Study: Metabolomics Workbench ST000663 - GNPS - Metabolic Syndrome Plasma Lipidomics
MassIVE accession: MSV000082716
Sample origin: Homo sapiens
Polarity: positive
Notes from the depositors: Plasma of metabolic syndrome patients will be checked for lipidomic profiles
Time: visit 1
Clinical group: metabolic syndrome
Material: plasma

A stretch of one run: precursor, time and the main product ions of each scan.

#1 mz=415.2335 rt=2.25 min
# m/z	Abundance [%]
98.975	3.1
119.083	7.4
295.195	100.0
303.074	3.2
313.204	46.6
331.225	6.7
355.221	30.6
355.255	2.3
373.235	5.3

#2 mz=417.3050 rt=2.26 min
# m/z	Abundance [%]
119.089	2.9
296.204	31.8
297.200	100.0
313.197	18.7
314.209	4.7
315.200	25.7
315.227	23.4
357.218	19.9
400.266	15.8
417.302	10.8

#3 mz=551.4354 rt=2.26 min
# m/z	Abundance [%]
117.072	2.1
119.087	32.4
120.089	15.8
121.094	4.1
129.058	3.3
133.065	11.0
134.067	5.3
136.086	2.6
235.143	5.6
237.165	15.7
238.166	20.5
264.127	2.1
265.134	5.2
279.131	4.3
295.195	80.8
297.133	8.5
298.136	5.7
309.133	11.1
313.203	38.0
399.215	6.4
400.210	5.7
413.191	3.9
414.196	5.8
439.148	2.0
491.147	2.1
491.227	2.8
533.269	2.2
533.296	12.5
534.291	100.0
551.430	26.3

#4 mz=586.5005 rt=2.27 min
# m/z	Abundance [%]
95.088	4.7
97.103	6.3
135.114	6.9
149.136	8.9
151.116	5.6
161.131	6.8
165.129	7.7
167.138	6.3
171.102	4.8
175.151	7.2
193.158	5.1
217.198	4.9
235.207	21.1
245.223	13.3
253.216	28.1
253.249	10.6
255.236	11.7
263.240	16.9
271.228	21.5
279.234	34.0
281.248	100.0
289.237	28.4
297.242	29.0
299.260	47.8
315.252	8.1
317.275	56.4
317.919	4.3
361.311	4.6
466.353	5.9
505.461	6.8
515.465	13.8
533.467	28.4
551.460	53.6
568.427	5.8
569.480	49.5
586.498	51.8

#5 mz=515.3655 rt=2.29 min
# m/z	Abundance [%]
247.163	12.8
265.178	25.5
273.183	6.9
291.183	3.0
291.200	7.8
395.172	3.5
411.169	16.2
429.174	4.9
452.416	3.8
453.190	10.1
455.190	7.6
471.212	9.6
473.199	7.7
515.372	100.0

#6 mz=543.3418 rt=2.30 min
# m/z	Abundance [%]
86.096	3.2
104.110	11.4
104.121	1.8
240.102	2.7
323.228	6.2
341.309	3.2
373.188	1.7
439.258	7.2
459.212	9.2
477.222	2.8
506.271	5.8
506.349	3.9
506.372	9.7
513.789	14.6
513.829	5.9
543.348	100.0

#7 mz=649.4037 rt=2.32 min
# m/z	Abundance [%]
59.062	0.5
118.082	1.5
184.081	4.7
319.191	12.0
350.127	1.9
369.176	3.3
393.129	4.1
589.383	2.5
589.408	7.8
649.410	100.0

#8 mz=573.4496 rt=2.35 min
# m/z	Abundance [%]
256.976	2.1
453.186	100.0
471.193	54.8
472.191	4.3
513.203	10.4
513.339	11.9
524.380	3.0
531.222	10.6
537.431	10.1
543.345	6.6
555.430	10.3
555.455	10.3
573.453	46.0

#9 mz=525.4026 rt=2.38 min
# m/z	Abundance [%]
86.098	4.7
104.108	24.8
105.111	6.7
125.000	7.4
166.062	2.2
184.074	100.0
185.076	33.4
258.111	3.0
341.305	2.2
342.309	7.9
448.290	3.4
507.364	60.6
523.694	4.7

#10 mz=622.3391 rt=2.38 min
# m/z	Abundance [%]
104.109	6.7
162.942	2.5
184.071	1.0
236.987	0.7
240.107	0.6
323.233	0.8
447.218	5.8
459.218	7.8
465.214	2.6
477.232	2.6
503.238	3.7
503.262	1.2
506.292	14.7
510.765	1.4
524.367	1.1
524.390	0.6
560.507	1.1
562.317	13.8
562.343	2.5
563.267	1.1
620.375	1.2
622.340	100.0

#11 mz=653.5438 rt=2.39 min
# m/z	Abundance [%]
59.063	15.7
123.093	5.3
524.372	2.4
636.310	8.1
653.537	100.0

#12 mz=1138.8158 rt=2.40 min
# m/z	Abundance [%]
487.278	9.0
524.373	13.9
546.353	100.0
547.356	2.4
562.322	5.2
563.317	2.1
1138.819	84.3

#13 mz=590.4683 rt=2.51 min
# m/z	Abundance [%]
59.063	10.5
88.113	7.3
97.100	3.0
119.082	2.8
125.098	5.2
135.115	5.0
147.119	2.7
171.100	2.9
171.110	5.2
277.216	9.3
279.117	3.2
279.231	11.0
291.230	2.8
297.219	2.2
317.241	3.8
331.271	3.9
385.305	4.2
385.343	3.2
385.359	5.3
389.321	2.1
399.339	2.6
427.293	2.7
427.348	2.7
431.312	5.4
435.327	3.4
449.250	16.9
457.368	7.6
470.148	6.1
510.430	2.2
519.411	9.3
519.433	5.2
530.375	3.5
537.439	13.0
555.439	52.3
573.407	5.4
573.452	100.0

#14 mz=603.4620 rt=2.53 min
# m/z	Abundance [%]
321.209	99.3
321.262	4.3
323.271	8.3
323.284	2.5
339.221	35.7
339.258	2.6
395.178	8.3
483.202	6.1
566.470	2.6
603.469	100.0

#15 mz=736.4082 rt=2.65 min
# m/z	Abundance [%]
83.088	0.6
100.113	10.7
581.250	1.6
637.309	3.7
736.409	100.0

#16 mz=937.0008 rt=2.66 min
# m/z	Abundance [%]
219.174	13.5
581.242	16.0
582.245	8.9
583.386	24.9
637.305	100.0
638.309	38.5
654.334	31.1
655.333	3.9
906.989	2.3
919.576	27.8

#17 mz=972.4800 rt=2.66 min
# m/z	Abundance [%]
525.180	2.5
581.243	16.7
637.305	100.0
654.332	26.9
972.483	15.8

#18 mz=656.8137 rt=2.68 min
# m/z	Abundance [%]
394.090	2.5
526.181	4.8
527.186	10.1
582.245	9.8
583.248	42.6
637.304	4.1
638.309	3.1
639.311	100.0

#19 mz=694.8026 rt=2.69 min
# m/z	Abundance [%]
175.131	2.6
184.070	7.4
393.078	3.0
407.256	3.0
413.274	9.1
525.183	5.1
579.536	100.0
579.568	13.0
581.245	29.4
634.436	20.9
637.302	39.9
656.286	9.3
686.300	13.6
686.314	2.6
694.806	34.3

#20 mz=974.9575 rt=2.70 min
# m/z	Abundance [%]
337.292	3.2
525.177	3.3
581.240	13.4
582.242	8.7
583.253	8.1
584.247	2.4
637.303	100.0
638.309	45.3
639.310	39.4
640.317	15.6
641.312	4.8
644.314	3.3
654.326	10.3
654.354	3.3
655.340	10.7
656.328	7.3
656.358	5.6
657.336	5.0
659.280	69.6
662.326	4.1
966.443	4.9
974.964	48.4

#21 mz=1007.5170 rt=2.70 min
# m/z	Abundance [%]
88.114	4.6
581.238	11.0
637.301	100.0
637.357	2.3
638.309	3.5
654.335	18.8
659.272	2.8
677.267	5.2
724.409	56.9
736.266	3.8
737.289	2.1
945.491	3.1
947.511	15.4
1007.515	11.9

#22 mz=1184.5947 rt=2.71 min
# m/z	Abundance [%]
119.085	3.1
397.199	6.3
411.180	3.6
531.273	100.0
548.300	12.8
637.303	9.8
654.322	2.7
1184.592	49.1

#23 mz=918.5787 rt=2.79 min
# m/z	Abundance [%]
282.278	3.0
525.176	5.1
581.243	28.1
637.304	100.0
918.576	68.3

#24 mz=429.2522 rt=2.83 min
# m/z	Abundance [%]
88.116	3.3
131.001	1.4
191.016	5.7
295.193	63.3
309.179	2.1
309.199	3.6
309.216	6.0
313.196	8.9
313.207	23.8
319.201	4.2
349.189	2.2
369.089	4.6
369.200	11.4
369.229	27.0
387.241	3.5
387.255	3.5
411.278	6.0
429.252	100.0

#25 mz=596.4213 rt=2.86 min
# m/z	Abundance [%]
67.057	1.8
137.060	21.5
141.018	6.5
159.030	1.7
161.059	2.8
279.234	3.7
403.358	80.0
414.953	6.3
417.365	1.8
427.353	2.1
431.384	1.8
432.967	2.8
468.359	10.2
507.448	5.0
525.458	16.2
536.218	3.1
536.259	2.0
543.361	27.8
543.476	17.1
543.498	4.1
560.466	8.7
561.491	67.1
578.462	3.2
579.477	2.1
579.503	9.2
596.417	100.0

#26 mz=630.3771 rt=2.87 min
# m/z	Abundance [%]
100.113	28.7
119.088	14.1
133.063	4.3
223.060	3.9
263.128	8.9
271.162	1.4
307.115	3.8
355.069	7.4
373.103	3.4
397.200	19.5
411.179	4.4
411.199	2.7
447.105	4.6
526.268	5.3
531.271	72.1
612.386	10.9
630.379	100.0

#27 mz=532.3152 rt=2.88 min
# m/z	Abundance [%]
91.052	7.0
108.092	2.0
111.050	6.8
115.053	2.1
119.087	100.0
120.090	38.6
129.057	4.4
131.085	9.8
131.093	3.7
133.066	49.2
134.065	6.7
143.087	3.1
159.113	3.3
195.119	5.4
222.144	3.8
235.140	3.0
235.150	5.8
237.166	82.0
237.193	3.0
238.159	5.0
243.099	3.0
253.172	3.1
261.111	4.2
263.131	16.2
264.133	16.8
279.122	17.2
307.115	7.9
397.191	3.9
398.215	9.6
411.179	3.9
412.165	2.6
412.195	3.9
473.303	7.0

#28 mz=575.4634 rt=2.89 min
# m/z	Abundance [%]
59.066	1.1
377.090	9.2
377.104	4.3
389.346	4.3
397.311	5.8
403.344	1.5
411.172	10.4
433.143	1.5
433.163	9.1
433.323	10.7
461.360	1.6
519.104	10.0
557.416	6.9
557.462	20.2
575.468	100.0

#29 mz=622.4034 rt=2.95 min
# m/z	Abundance [%]
92.072	0.8
184.073	23.3
605.376	6.0
622.400	100.0

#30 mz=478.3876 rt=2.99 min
# m/z	Abundance [%]
88.079	6.4
88.114	98.3
100.114	5.4
260.126	7.0
311.233	7.7
313.980	7.7
327.192	5.9
327.220	5.9
346.308	6.1
355.078	6.2
401.234	4.4
418.235	15.6
442.372	4.6
460.338	4.7
460.377	50.2
461.284	13.4
478.395	100.0

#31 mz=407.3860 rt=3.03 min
# m/z	Abundance [%]
93.072	7.2
214.955	43.8
224.066	44.7
277.084	99.5
347.022	41.7
389.247	100.0

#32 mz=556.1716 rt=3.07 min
# m/z	Abundance [%]
207.036	10.8
223.065	35.3
225.060	13.1
227.038	7.5
266.995	32.0
269.000	20.4
281.067	25.1
283.060	58.7
355.076	39.9
357.057	55.5
357.074	61.5
371.101	71.0
372.100	32.6
372.126	50.5
373.095	100.0
373.108	38.5
431.084	5.2
521.148	5.7

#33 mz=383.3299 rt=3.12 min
# m/z	Abundance [%]
81.071	1.5
107.087	1.1
130.934	1.9
135.119	2.6
147.114	2.3
172.945	1.4
175.108	1.1
225.167	1.6
277.125	1.8
309.202	0.9
322.988	2.7
323.225	46.8
324.247	1.2
327.302	1.6
341.240	22.7
359.249	2.2
383.331	100.0

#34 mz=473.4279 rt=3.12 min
# m/z	Abundance [%]
59.062	19.6
59.069	6.5
88.110	92.5
189.101	70.3
195.039	35.7
220.179	56.9
438.363	53.5
455.396	100.0
455.413	54.5

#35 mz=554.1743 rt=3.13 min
# m/z	Abundance [%]
73.049	3.6
207.035	2.5
209.016	4.0
223.062	26.3
225.047	4.2
266.985	2.3
267.003	10.2
268.986	3.4
281.052	21.4
285.008	11.2
341.012	3.9
355.070	61.0
371.101	100.0
419.186	5.7
519.140	15.1
537.160	6.5

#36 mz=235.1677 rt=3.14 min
# m/z	Abundance [%]
57.073	8.4
98.974	7.6
131.962	3.9
179.106	21.7
189.069	9.4
200.098	7.2
205.095	18.3
205.111	9.8
218.108	15.1
219.113	12.6
220.120	24.9
235.167	100.0

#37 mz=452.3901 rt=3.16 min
# m/z	Abundance [%]
59.060	12.7
89.065	31.1
239.152	100.0
417.381	50.4
435.385	85.9
452.395	87.5

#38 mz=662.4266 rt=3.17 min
# m/z	Abundance [%]
161.132	42.9
184.074	61.9
211.087	8.3
263.232	55.5
301.144	49.5
500.236	38.3
591.323	13.9
602.482	56.0
627.387	100.0
627.399	82.7

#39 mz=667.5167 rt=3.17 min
# m/z	Abundance [%]
309.212	17.3
323.225	36.4
327.224	7.8
341.235	21.8
345.223	1.4
365.240	1.0
383.252	7.4
401.248	1.4
607.501	30.7
625.508	4.1
667.520	100.0

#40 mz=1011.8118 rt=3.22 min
# m/z	Abundance [%]
309.209	5.6
327.221	2.5
383.245	2.7
401.258	2.5
635.489	3.4
653.500	4.2
667.516	100.0
685.523	5.0
727.532	14.4
951.782	3.3
1011.807	83.9
